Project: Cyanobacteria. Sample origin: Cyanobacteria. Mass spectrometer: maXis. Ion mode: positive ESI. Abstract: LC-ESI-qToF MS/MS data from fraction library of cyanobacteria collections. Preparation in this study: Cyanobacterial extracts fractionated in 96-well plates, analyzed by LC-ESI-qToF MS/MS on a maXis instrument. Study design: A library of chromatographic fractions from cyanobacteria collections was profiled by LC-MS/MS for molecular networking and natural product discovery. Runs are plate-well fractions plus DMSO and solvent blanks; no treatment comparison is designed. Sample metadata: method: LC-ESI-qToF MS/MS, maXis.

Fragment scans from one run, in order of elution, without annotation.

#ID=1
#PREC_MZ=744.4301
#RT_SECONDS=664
|Mass|Abund|
|---:|---:|
|243.080|368|
|285.241|203|
|396.352|264|
|398.381|918|
|399.380|360|
|400.386|215|
|401.387|261|
|424.387|185|
|438.370|464|
|439.374|210|
|440.387|614|
|441.380|335|
|442.400|571|
|443.416|188|
|469.275|454|
|740.418|210|
|741.413|223|
|741.493|256|
|741.542|292|
|742.422|880|
|742.522|279|
|744.434|999|

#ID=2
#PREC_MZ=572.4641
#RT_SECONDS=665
|Mass|Abund|
|---:|---:|
|95.085|46|
|129.047|50|
|177.165|55|
|198.060|45|
|217.215|46|
|228.101|45|
|228.234|75|
|244.924|50|
|251.203|95|
|253.206|49|
|264.163|51|
|330.314|44|
|407.204|65|
|425.391|44|
|488.290|51|
|557.435|45|
|569.315|193|
|569.442|191|
|569.880|53|
|570.326|106|
|570.454|131|
|572.465|999|

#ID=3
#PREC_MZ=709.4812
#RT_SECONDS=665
|Mass|Abund|
|---:|---:|
|370.351|238|
|371.353|98|
|372.362|785|
|373.365|215|
|374.375|152|
|396.359|104|
|397.370|83|
|398.376|680|
|399.380|366|
|400.392|129|
|401.393|93|
|440.387|93|
|441.250|135|
|509.308|94|
|572.462|115|
|705.452|110|
|706.338|125|
|706.444|462|
|707.330|80|
|707.362|150|
|707.453|290|
|709.485|999|

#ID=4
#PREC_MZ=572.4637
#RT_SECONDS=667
|Mass|Abund|
|---:|---:|
|95.068|74|
|133.103|81|
|140.028|70|
|252.216|73|
|265.199|73|
|304.273|70|
|332.340|82|
|336.937|92|
|337.255|71|
|392.318|79|
|430.376|73|
|449.401|84|
|514.265|71|
|553.443|74|
|554.516|70|
|569.312|180|
|569.458|206|
|570.268|71|
|570.311|195|
|570.452|250|
|570.541|84|
|572.464|999|

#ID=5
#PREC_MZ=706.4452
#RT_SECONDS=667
|Mass|Abund|
|---:|---:|
|370.343|61|
|372.363|280|
|373.362|114|
|374.383|79|
|396.364|109|
|397.364|96|
|398.375|999|
|399.382|348|
|400.390|328|
|401.394|114|
|402.374|55|
|403.375|59|
|441.246|144|
|509.313|63|
|523.327|87|
|569.455|141|
|635.415|58|
|702.413|100|
|703.426|181|
|704.327|65|
|704.442|585|
|706.445|798|

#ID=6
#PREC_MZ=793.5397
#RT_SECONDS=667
|Mass|Abund|
|---:|---:|
|134.060|67|
|239.234|71|
|273.195|69|
|313.278|88|
|319.228|69|
|320.146|97|
|398.376|78|
|400.385|68|
|451.272|95|
|454.395|76|
|490.402|94|
|492.420|101|
|497.307|182|
|498.310|108|
|537.292|86|
|690.342|67|
|790.380|71|
|790.475|134|
|791.427|100|
|791.462|180|
|791.525|183|
|793.541|999|

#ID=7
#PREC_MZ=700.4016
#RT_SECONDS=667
|Mass|Abund|
|---:|---:|
|139.032|78|
|167.089|79|
|226.951|73|
|348.366|111|
|358.346|143|
|360.362|86|
|396.360|304|
|397.362|69|
|398.377|999|
|399.383|285|
|400.392|219|
|401.399|64|
|424.389|155|
|427.426|74|
|634.408|177|
|635.408|86|
|664.480|64|
|696.340|65|
|697.480|154|
|698.398|329|
|698.478|194|
|700.404|568|

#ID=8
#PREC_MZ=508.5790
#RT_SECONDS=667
|Mass|Abund|
|---:|---:|
|109.101|77|
|126.028|71|
|139.111|84|
|149.099|97|
|152.047|77|
|163.141|71|
|167.161|81|
|209.085|94|
|232.126|84|
|251.085|69|
|256.262|71|
|270.318|91|
|274.783|72|
|301.247|77|
|391.117|81|
|424.132|72|
|432.332|69|
|444.420|69|
|461.322|67|
|505.403|81|
|506.523|76|
|508.582|999|

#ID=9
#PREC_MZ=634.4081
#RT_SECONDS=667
|Mass|Abund|
|---:|---:|
|158.966|100|
|229.124|95|
|264.166|91|
|311.295|100|
|348.357|119|
|359.349|116|
|360.349|105|
|372.364|162|
|394.206|172|
|422.203|105|
|466.918|100|
|569.457|421|
|570.458|132|
|590.541|162|
|614.572|125|
|615.535|98|
|630.411|91|
|631.429|104|
|632.425|284|
|632.465|160|
|632.511|121|
|634.407|999|

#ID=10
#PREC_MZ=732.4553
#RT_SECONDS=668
|Mass|Abund|
|---:|---:|
|349.367|189|
|396.364|431|
|398.378|740|
|399.380|261|
|400.398|175|
|422.375|303|
|423.381|231|
|424.390|999|
|425.394|475|
|426.405|558|
|427.404|235|
|428.389|241|
|494.575|155|
|684.466|138|
|728.439|337|
|729.392|130|
|729.454|203|
|729.549|686|
|730.266|132|
|730.450|831|
|730.547|752|
|732.447|851|

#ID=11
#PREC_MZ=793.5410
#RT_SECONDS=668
|Mass|Abund|
|---:|---:|
|227.201|99|
|313.266|59|
|319.221|57|
|398.374|51|
|414.374|60|
|484.410|53|
|485.423|58|
|488.464|62|
|494.440|62|
|497.306|257|
|498.310|77|
|537.298|123|
|662.364|66|
|790.371|86|
|790.457|89|
|790.504|100|
|791.380|62|
|791.405|74|
|791.473|68|
|791.528|133|
|791.607|61|
|793.542|999|

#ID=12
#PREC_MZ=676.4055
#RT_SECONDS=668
|Mass|Abund|
|---:|---:|
|105.071|28|
|164.921|28|
|201.048|36|
|232.907|41|
|370.345|123|
|372.362|999|
|373.365|322|
|374.376|263|
|375.380|44|
|400.389|27|
|634.402|35|
|637.562|25|
|641.458|24|
|642.469|36|
|660.428|25|
|672.495|34|
|673.375|33|
|673.498|44|
|674.391|186|
|674.496|59|
|674.560|32|
|676.409|328|

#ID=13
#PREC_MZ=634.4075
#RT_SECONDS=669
|Mass|Abund|
|---:|---:|
|158.966|72|
|163.110|77|
|189.171|70|
|283.203|70|
|284.192|70|
|361.353|97|
|372.360|166|
|394.208|192|
|425.346|70|
|499.417|69|
|569.453|235|
|570.459|90|
|572.448|116|
|588.473|67|
|591.458|79|
|595.286|66|
|600.371|70|
|621.444|80|
|630.876|94|
|631.445|185|
|632.426|126|
|634.408|999|

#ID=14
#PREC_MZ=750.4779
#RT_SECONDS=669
|Mass|Abund|
|---:|---:|
|398.371|133|
|400.394|206|
|412.392|131|
|414.371|434|
|416.385|164|
|426.411|133|
|440.385|554|
|441.243|126|
|441.403|142|
|442.402|295|
|443.406|220|
|444.381|152|
|469.277|236|
|519.289|188|
|547.327|125|
|706.447|130|
|707.459|154|
|746.445|198|
|747.501|999|
|748.348|395|
|748.504|782|
|750.483|722|

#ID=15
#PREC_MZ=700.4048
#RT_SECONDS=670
|Mass|Abund|
|---:|---:|
|105.069|107|
|264.266|112|
|359.351|139|
|396.362|280|
|397.365|336|
|398.376|999|
|399.379|286|
|400.392|296|
|401.399|199|
|424.393|256|
|425.398|137|
|634.411|292|
|696.453|105|
|696.488|118|
|696.549|127|
|697.471|306|
|697.554|152|
|698.324|130|
|698.399|486|
|698.486|445|
|698.605|119|
|700.405|508|

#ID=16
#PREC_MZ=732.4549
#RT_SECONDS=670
|Mass|Abund|
|---:|---:|
|348.360|174|
|388.358|254|
|388.386|106|
|396.360|110|
|398.378|578|
|400.388|115|
|418.396|109|
|423.381|154|
|424.393|999|
|425.393|233|
|426.406|162|
|427.404|98|
|428.387|158|
|690.389|93|
|728.450|238|
|729.426|95|
|729.476|172|
|729.548|629|
|730.374|164|
|730.446|752|
|730.550|583|
|732.454|513|

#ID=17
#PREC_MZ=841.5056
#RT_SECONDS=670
|Mass|Abund|
|---:|---:|
|216.901|103|
|226.946|165|
|440.391|118|
|469.454|102|
|493.272|128|
|495.294|232|
|500.392|112|
|519.294|162|
|773.512|999|
|774.521|564|
|775.525|167|
|776.573|112|
|795.504|110|
|837.401|98|
|837.576|219|
|837.626|148|
|838.408|103|
|838.455|160|
|839.346|105|
|839.439|140|
|839.523|224|
|841.510|242|

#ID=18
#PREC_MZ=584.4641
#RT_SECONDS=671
|Mass|Abund|
|---:|---:|
|121.119|94|
|144.934|85|
|186.123|90|
|264.266|90|
|277.237|103|
|305.176|80|
|327.225|77|
|335.253|117|
|346.345|191|
|467.300|106|
|470.187|82|
|540.321|155|
|540.508|82|
|566.467|97|
|571.461|87|
|574.879|80|
|581.417|125|
|582.419|171|
|582.469|94|
|582.694|89|
|582.910|124|
|584.465|999|

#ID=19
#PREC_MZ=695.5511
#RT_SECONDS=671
|Mass|Abund|
|---:|---:|
|358.343|110|
|384.361|127|
|386.379|578|
|387.382|97|
|388.391|86|
|390.360|75|
|396.359|136|
|398.377|432|
|399.384|141|
|400.390|77|
|424.394|206|
|425.399|131|
|426.411|189|
|451.351|125|
|452.358|92|
|677.543|79|
|691.427|81|
|691.488|99|
|692.450|226|
|693.479|226|
|693.588|75|
|695.551|999|

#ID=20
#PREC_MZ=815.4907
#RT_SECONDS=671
|Mass|Abund|
|---:|---:|
|214.219|85|
|243.117|87|
|335.261|98|
|452.427|150|
|468.420|107|
|469.279|96|
|482.397|88|
|491.165|87|
|494.577|88|
|512.354|88|
|519.296|171|
|746.556|189|
|747.500|999|
|748.505|676|
|749.510|236|
|769.473|168|
|811.438|104|
|812.429|197|
|812.484|265|
|812.654|134|
|813.457|250|
|813.605|278|

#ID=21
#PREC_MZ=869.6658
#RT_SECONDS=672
|Mass|Abund|
|---:|---:|
|120.079|110|
|154.085|118|
|219.117|110|
|251.248|265|
|315.191|131|
|389.261|127|
|497.338|123|
|527.459|114|
|534.334|162|
|557.322|129|
|579.292|136|
|585.498|158|
|852.181|116|
|865.603|136|
|866.406|156|
|866.463|166|
|866.583|142|
|867.392|241|
|867.491|116|
|867.588|180|
|867.652|118|
|869.664|999|

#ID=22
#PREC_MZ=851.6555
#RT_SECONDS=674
|Mass|Abund|
|---:|---:|
|101.017|50|
|141.045|47|
|164.925|50|
|227.036|58|
|237.232|47|
|279.282|46|
|345.293|52|
|414.379|58|
|522.563|46|
|748.505|57|
|834.656|49|
|841.803|51|
|847.509|60|
|848.456|68|
|848.545|75|
|848.594|70|
|849.334|50|
|849.428|98|
|849.523|181|
|849.617|76|
|849.700|48|
|851.657|999|

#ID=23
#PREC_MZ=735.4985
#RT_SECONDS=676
|Mass|Abund|
|---:|---:|
|349.364|124|
|360.369|89|
|374.380|170|
|375.386|115|
|396.358|173|
|397.357|122|
|398.376|999|
|399.381|157|
|400.397|282|
|401.399|116|
|424.389|277|
|425.399|261|
|426.407|282|
|427.426|214|
|438.145|99|
|468.424|106|
|495.560|86|
|507.304|94|
|731.474|194|
|732.463|519|
|733.461|379|
|735.496|662|

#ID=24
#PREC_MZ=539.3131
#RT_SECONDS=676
|Mass|Abund|
|---:|---:|
|106.077|123|
|142.939|331|
|151.150|103|
|216.225|103|
|250.260|107|
|253.241|105|
|264.265|149|
|283.287|103|
|284.290|105|
|300.294|105|
|453.786|114|
|492.583|103|
|502.492|107|
|504.469|114|
|520.577|103|
|522.485|245|
|523.483|121|
|536.452|140|
|536.611|999|
|537.341|144|
|537.482|114|
|537.611|574|

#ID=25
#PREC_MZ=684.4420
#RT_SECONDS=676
|Mass|Abund|
|---:|---:|
|147.067|87|
|344.330|288|
|345.334|110|
|346.351|328|
|372.362|774|
|373.367|495|
|374.375|758|
|375.381|447|
|384.356|110|
|386.378|180|
|411.384|100|
|414.408|126|
|416.393|200|
|548.462|163|
|616.402|147|
|645.470|110|
|680.435|448|
|681.351|86|
|681.432|537|
|682.341|240|
|682.435|999|
|684.448|657|

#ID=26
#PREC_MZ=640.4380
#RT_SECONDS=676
|Mass|Abund|
|---:|---:|
|105.063|64|
|109.137|62|
|133.084|67|
|164.925|62|
|283.263|68|
|311.294|69|
|318.280|66|
|333.331|61|
|345.337|64|
|372.363|999|
|372.424|66|
|373.363|151|
|374.374|100|
|386.383|94|
|397.365|62|
|505.172|72|
|572.465|77|
|573.454|74|
|637.513|110|
|638.426|96|
|638.508|69|
|640.432|458|

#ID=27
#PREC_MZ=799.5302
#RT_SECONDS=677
|Mass|Abund|
|---:|---:|
|136.977|71|
|401.398|55|
|425.367|48|
|425.403|79|
|426.406|52|
|456.407|47|
|519.295|85|
|521.306|135|
|522.314|57|
|636.433|49|
|717.492|86|
|718.497|52|
|779.466|54|
|796.385|49|
|796.452|101|
|796.498|67|
|796.577|64|
|797.374|50|
|797.459|65|
|797.499|94|
|797.590|75|
|799.532|999|

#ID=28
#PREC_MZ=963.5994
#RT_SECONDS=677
|Mass|Abund|
|---:|---:|
|152.988|34|
|179.144|40|
|185.133|41|
|238.172|36|
|302.056|35|
|352.280|40|
|360.176|34|
|497.308|47|
|615.145|36|
|658.277|48|
|659.360|122|
|707.360|61|
|708.357|39|
|801.571|39|
|959.617|44|
|960.558|53|
|960.765|49|
|961.397|53|
|961.496|37|
|961.574|42|
|961.789|43|
|963.598|999|

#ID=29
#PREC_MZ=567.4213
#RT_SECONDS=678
|Mass|Abund|
|---:|---:|
|105.069|43|
|121.095|46|
|138.089|47|
|153.131|57|
|211.110|43|
|226.947|46|
|286.240|50|
|287.166|46|
|295.728|51|
|335.260|70|
|469.317|50|
|472.426|49|
|507.402|80|
|508.397|109|
|546.469|57|
|555.393|47|
|564.486|54|
|564.591|44|
|565.366|120|
|565.451|52|
|565.559|59|
|567.423|999|

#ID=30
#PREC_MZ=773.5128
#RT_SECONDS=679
|Mass|Abund|
|---:|---:|
|374.381|96|
|388.390|108|
|398.382|241|
|424.390|90|
|425.382|100|
|426.413|124|
|436.390|97|
|440.394|150|
|466.403|372|
|468.421|368|
|469.426|105|
|470.436|133|
|471.438|103|
|495.292|196|
|520.296|97|
|769.440|103|
|769.602|166|
|770.434|218|
|770.585|91|
|771.479|573|
|771.555|139|
|773.516|999|

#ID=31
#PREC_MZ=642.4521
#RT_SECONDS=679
|Mass|Abund|
|---:|---:|
|199.100|65|
|372.362|999|
|373.365|380|
|374.378|548|
|375.381|118|
|384.365|72|
|386.376|134|
|402.392|72|
|518.386|92|
|557.604|64|
|591.955|65|
|628.260|67|
|633.429|76|
|638.531|74|
|639.408|215|
|639.497|86|
|639.529|76|
|640.319|74|
|640.438|311|
|640.697|71|
|640.949|100|
|642.452|478|

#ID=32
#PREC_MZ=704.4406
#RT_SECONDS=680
|Mass|Abund|
|---:|---:|
|131.084|31|
|360.361|40|
|372.362|94|
|373.360|30|
|394.340|49|
|396.363|59|
|397.344|41|
|397.370|48|
|398.378|999|
|399.380|423|
|400.391|315|
|401.397|113|
|402.394|28|
|634.413|44|
|636.417|28|
|700.410|38|
|701.404|111|
|701.478|35|
|702.420|300|
|702.560|35|
|702.617|55|
|704.439|503|

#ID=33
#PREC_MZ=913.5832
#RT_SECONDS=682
|Mass|Abund|
|---:|---:|
|226.952|34|
|263.248|42|
|295.140|31|
|591.259|29|
|607.301|32|
|631.326|66|
|632.337|37|
|657.348|44|
|658.345|31|
|659.356|102|
|660.352|45|
|686.369|45|
|747.477|30|
|751.531|30|
|774.516|35|
|909.518|28|
|909.675|29|
|910.629|47|
|911.327|35|
|911.604|37|
|911.652|36|
|913.581|999|

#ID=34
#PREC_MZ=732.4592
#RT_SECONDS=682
|Mass|Abund|
|---:|---:|
|208.993|134|
|386.380|137|
|388.358|189|
|389.354|135|
|396.360|140|
|398.377|420|
|400.393|307|
|422.381|125|
|424.394|974|
|425.394|473|
|426.407|688|
|427.406|260|
|430.404|177|
|494.568|151|
|728.450|134|
|728.490|173|
|729.419|158|
|729.485|303|
|729.543|296|
|730.452|905|
|730.551|325|
|732.454|999|

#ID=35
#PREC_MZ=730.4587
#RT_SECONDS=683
|Mass|Abund|
|---:|---:|
|155.058|72|
|372.369|66|
|376.392|260|
|377.396|71|
|384.367|68|
|386.382|208|
|388.355|118|
|388.382|66|
|398.377|161|
|422.377|140|
|424.393|999|
|425.394|327|
|426.408|438|
|427.411|69|
|682.456|63|
|684.456|113|
|726.443|157|
|726.485|310|
|727.468|282|
|728.461|402|
|728.583|67|
|730.453|591|

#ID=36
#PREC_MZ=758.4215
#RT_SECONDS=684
|Mass|Abund|
|---:|---:|
|376.397|384|
|398.381|477|
|401.396|281|
|414.377|625|
|422.377|264|
|424.395|721|
|425.395|498|
|448.399|440|
|450.270|247|
|450.408|831|
|451.415|553|
|452.278|319|
|452.422|336|
|712.479|251|
|714.353|275|
|754.417|261|
|754.504|275|
|755.452|402|
|755.542|563|
|756.459|570|
|756.527|690|
|758.416|999|

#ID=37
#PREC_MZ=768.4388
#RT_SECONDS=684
|Mass|Abund|
|---:|---:|
|376.390|309|
|422.382|216|
|424.392|518|
|425.395|243|
|426.407|447|
|429.391|225|
|462.384|243|
|466.403|275|
|467.404|202|
|468.411|259|
|497.307|286|
|697.487|999|
|698.488|316|
|701.418|204|
|722.424|200|
|764.427|257|
|764.471|386|
|764.569|297|
|765.405|381|
|765.458|361|
|765.584|272|
|766.443|601|

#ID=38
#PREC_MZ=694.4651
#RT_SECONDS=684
|Mass|Abund|
|---:|---:|
|183.175|249|
|203.052|176|
|257.211|221|
|358.354|143|
|386.376|532|
|387.379|176|
|388.392|165|
|398.379|433|
|399.378|140|
|424.395|321|
|425.394|288|
|426.404|389|
|441.244|999|
|497.308|393|
|498.316|129|
|650.504|148|
|690.438|138|
|691.502|142|
|692.450|558|
|692.518|381|
|694.458|470|
|694.471|524|

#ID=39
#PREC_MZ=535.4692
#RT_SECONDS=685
|Mass|Abund|
|---:|---:|
|196.210|47|
|240.295|54|
|285.333|96|
|352.983|50|
|414.372|48|
|424.389|46|
|427.170|45|
|432.270|54|
|437.187|54|
|463.278|50|
|490.368|46|
|491.519|41|
|492.552|43|
|515.490|44|
|516.398|57|
|531.376|51|
|532.384|43|
|532.530|45|
|533.460|165|
|533.550|72|
|533.842|93|
|535.468|999|

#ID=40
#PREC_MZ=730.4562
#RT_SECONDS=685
|Mass|Abund|
|---:|---:|
|376.394|190|
|377.392|145|
|387.378|79|
|388.362|77|
|398.375|283|
|418.400|75|
|422.377|95|
|424.394|930|
|425.394|389|
|426.407|388|
|427.409|119|
|428.410|107|
|529.361|107|
|684.460|138|
|686.450|154|
|699.482|87|
|726.464|196|
|727.470|295|
|727.572|77|
|728.014|83|
|728.478|632|
|730.460|999|

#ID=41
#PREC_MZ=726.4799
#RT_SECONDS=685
|Mass|Abund|
|---:|---:|
|374.376|137|
|376.393|557|
|377.395|122|
|386.379|141|
|387.383|106|
|388.391|119|
|416.382|142|
|418.397|164|
|424.391|999|
|425.398|194|
|426.411|317|
|427.414|119|
|428.398|113|
|441.241|105|
|682.409|104|
|686.377|108|
|722.404|147|
|722.451|210|
|723.442|179|
|723.560|188|
|724.465|369|
|726.481|581|

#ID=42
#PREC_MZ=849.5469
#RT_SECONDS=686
|Mass|Abund|
|---:|---:|
|127.041|53|
|265.272|57|
|277.028|57|
|295.153|60|
|498.328|54|
|524.371|55|
|544.470|58|
|545.307|504|
|545.475|65|
|546.306|203|
|547.317|69|
|561.247|56|
|697.500|67|
|771.567|64|
|783.435|67|
|784.430|67|
|845.596|76|
|846.476|101|
|846.540|105|
|847.417|54|
|847.489|90|
|849.548|999|

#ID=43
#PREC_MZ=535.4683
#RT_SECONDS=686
|Mass|Abund|
|---:|---:|
|254.281|161|
|257.211|82|
|279.215|89|
|282.317|115|
|340.288|83|
|431.901|96|
|453.786|101|
|477.288|82|
|486.361|80|
|498.342|78|
|521.444|82|
|526.195|76|
|527.886|90|
|532.356|73|
|532.396|106|
|532.859|75|
|533.273|78|
|533.336|78|
|533.369|153|
|533.420|144|
|533.465|703|
|535.470|999|

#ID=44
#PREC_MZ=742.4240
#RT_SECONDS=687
|Mass|Abund|
|---:|---:|
|119.087|58|
|155.063|67|
|167.089|68|
|372.351|58|
|397.362|79|
|398.378|999|
|399.383|496|
|400.392|834|
|401.399|182|
|402.405|89|
|436.403|83|
|438.372|81|
|440.387|197|
|441.394|131|
|442.407|176|
|738.391|338|
|738.494|64|
|739.391|122|
|739.447|111|
|739.578|66|
|740.405|538|
|742.427|869|

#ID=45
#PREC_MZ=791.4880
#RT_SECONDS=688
|Mass|Abund|
|---:|---:|
|399.372|54|
|400.393|60|
|402.402|50|
|414.377|52|
|415.374|48|
|424.395|49|
|426.406|53|
|441.246|224|
|442.246|52|
|442.409|72|
|450.411|125|
|523.323|112|
|723.499|999|
|724.505|369|
|725.505|230|
|748.465|52|
|787.526|75|
|788.381|60|
|788.452|150|
|788.642|60|
|789.483|79|
|791.485|154|

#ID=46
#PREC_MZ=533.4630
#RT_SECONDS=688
|Mass|Abund|
|---:|---:|
|145.104|92|
|184.100|95|
|226.947|85|
|227.197|125|
|277.187|85|
|284.323|114|
|293.129|97|
|318.801|118|
|352.357|104|
|362.222|97|
|381.098|99|
|381.809|116|
|391.085|102|
|453.787|125|
|455.281|114|
|471.777|99|
|493.297|121|
|502.544|90|
|531.391|696|
|531.537|161|
|531.784|88|
|533.456|999|

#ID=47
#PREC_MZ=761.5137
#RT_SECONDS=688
|Mass|Abund|
|---:|---:|
|257.210|146|
|414.373|184|
|416.389|131|
|422.376|191|
|424.391|433|
|425.395|151|
|426.407|332|
|427.409|96|
|429.427|91|
|450.407|129|
|451.413|98|
|452.421|190|
|457.309|103|
|497.309|191|
|697.486|450|
|698.482|172|
|758.420|110|
|758.480|151|
|759.404|178|
|759.477|242|
|759.549|98|
|761.514|999|

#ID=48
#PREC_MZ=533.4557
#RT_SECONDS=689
|Mass|Abund|
|---:|---:|
|191.107|54|
|191.155|65|
|209.117|44|
|228.239|63|
|284.330|52|
|302.076|49|
|308.334|46|
|318.783|42|
|354.375|48|
|395.193|62|
|397.689|44|
|426.191|53|
|446.259|44|
|453.783|59|
|459.349|56|
|473.343|55|
|488.329|46|
|491.329|46|
|518.471|48|
|530.408|54|
|531.383|240|
|533.452|999|

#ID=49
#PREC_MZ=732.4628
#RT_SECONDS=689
|Mass|Abund|
|---:|---:|
|143.069|61|
|348.356|88|
|376.395|78|
|377.396|92|
|384.362|70|
|386.377|77|
|387.382|71|
|389.402|84|
|398.378|340|
|399.378|182|
|400.394|179|
|424.395|903|
|425.396|405|
|426.406|615|
|427.412|247|
|529.363|69|
|686.448|94|
|728.489|235|
|729.479|135|
|729.563|147|
|730.460|999|
|732.465|782|

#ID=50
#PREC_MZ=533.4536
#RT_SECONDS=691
|Mass|Abund|
|---:|---:|
|104.928|7|
|181.163|8|
|252.263|7|
|253.108|7|
|306.158|7|
|306.252|8|
|352.369|10|
|353.177|8|
|430.120|7|
|451.784|7|
|458.279|7|
|466.780|7|
|479.363|8|
|490.434|17|
|530.367|8|
|530.406|9|
|530.449|11|
|530.522|8|
|531.383|50|
|531.438|19|
|531.562|10|
|533.455|999|

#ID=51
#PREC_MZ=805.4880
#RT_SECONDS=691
|Mass|Abund|
|---:|---:|
|462.238|50|
|463.431|46|
|466.396|45|
|468.415|53|
|469.426|43|
|494.568|43|
|517.260|162|
|534.258|90|
|535.270|91|
|536.275|66|
|723.494|64|
|779.500|47|
|787.468|172|
|788.479|156|
|790.498|43|
|802.404|55|
|802.442|52|
|802.482|56|
|803.431|53|
|803.499|60|
|803.600|50|
|805.488|999|

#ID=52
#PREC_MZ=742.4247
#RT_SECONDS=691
|Mass|Abund|
|---:|---:|
|105.068|102|
|396.364|88|
|397.350|89|
|398.376|999|
|399.376|403|
|400.393|889|
|401.395|422|
|402.400|97|
|424.390|80|
|438.407|124|
|440.390|157|
|442.401|172|
|444.419|82|
|468.419|78|
|489.284|96|
|738.392|142|
|738.461|80|
|739.398|142|
|739.497|186|
|740.406|496|
|740.492|151|
|742.429|724|

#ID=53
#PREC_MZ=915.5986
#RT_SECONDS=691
|Mass|Abund|
|---:|---:|
|119.086|138|
|258.980|113|
|313.271|185|
|332.263|113|
|512.237|115|
|522.596|176|
|539.435|108|
|543.362|118|
|560.240|145|
|591.258|240|
|613.250|124|
|662.434|127|
|732.492|111|
|789.986|154|
|911.676|176|
|912.316|138|
|912.368|226|
|912.500|174|
|913.396|142|
|913.546|145|
|913.589|282|
|915.600|999|

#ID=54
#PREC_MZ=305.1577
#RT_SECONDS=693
|Mass|Abund|
|---:|---:|
|211.984|65|
|262.977|61|
|303.108|121|
|303.148|65|
|305.159|999|

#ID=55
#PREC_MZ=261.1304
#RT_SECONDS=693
|Mass|Abund|
|---:|---:|
|187.096|54|
|234.156|74|
|259.083|61|
|259.111|55|
|259.153|74|
|261.131|999|

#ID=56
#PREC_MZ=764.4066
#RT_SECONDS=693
|Mass|Abund|
|---:|---:|
|376.389|171|
|377.388|178|
|400.391|353|
|416.400|182|
|418.403|262|
|422.380|173|
|424.393|915|
|425.395|322|
|426.405|917|
|427.412|258|
|428.416|224|
|456.416|146|
|458.425|186|
|467.408|133|
|523.597|126|
|595.499|180|
|760.420|289|
|761.422|288|
|761.497|493|
|762.413|939|
|762.509|289|
|764.414|999|

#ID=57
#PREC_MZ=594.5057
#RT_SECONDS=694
|Mass|Abund|
|---:|---:|
|121.062|78|
|142.955|78|
|143.083|73|
|158.961|71|
|226.955|110|
|230.108|74|
|264.234|84|
|282.247|76|
|282.317|76|
|331.281|78|
|337.276|92|
|524.380|73|
|525.287|107|
|525.431|96|
|533.252|79|
|576.400|133|
|591.459|87|
|591.504|71|
|591.569|93|
|592.535|138|
|592.649|85|
|594.506|999|

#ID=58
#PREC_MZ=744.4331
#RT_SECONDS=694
|Mass|Abund|
|---:|---:|
|257.213|176|
|311.260|110|
|372.358|113|
|396.366|128|
|398.377|386|
|399.381|244|
|400.393|999|
|401.397|293|
|402.408|125|
|440.390|409|
|441.243|159|
|442.405|309|
|443.408|91|
|473.439|80|
|495.292|423|
|549.336|104|
|740.425|161|
|740.538|191|
|741.404|129|
|741.491|82|
|742.430|761|
|744.433|771|

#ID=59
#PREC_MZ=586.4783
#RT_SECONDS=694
|Mass|Abund|
|---:|---:|
|150.056|89|
|269.256|88|
|302.180|98|
|314.298|81|
|331.197|79|
|336.080|77|
|340.068|81|
|469.424|81|
|501.453|84|
|531.298|96|
|553.340|76|
|567.473|77|
|572.530|81|
|582.930|84|
|583.396|79|
|583.461|141|
|583.549|81|
|583.907|86|
|584.313|74|
|584.376|83|
|584.433|76|
|586.475|999|

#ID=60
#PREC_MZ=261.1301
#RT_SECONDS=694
|Mass|Abund|
|---:|---:|
|185.087|80|
|186.128|69|
|188.988|88|
|219.088|78|
|259.101|76|
|259.178|52|
|261.131|999|
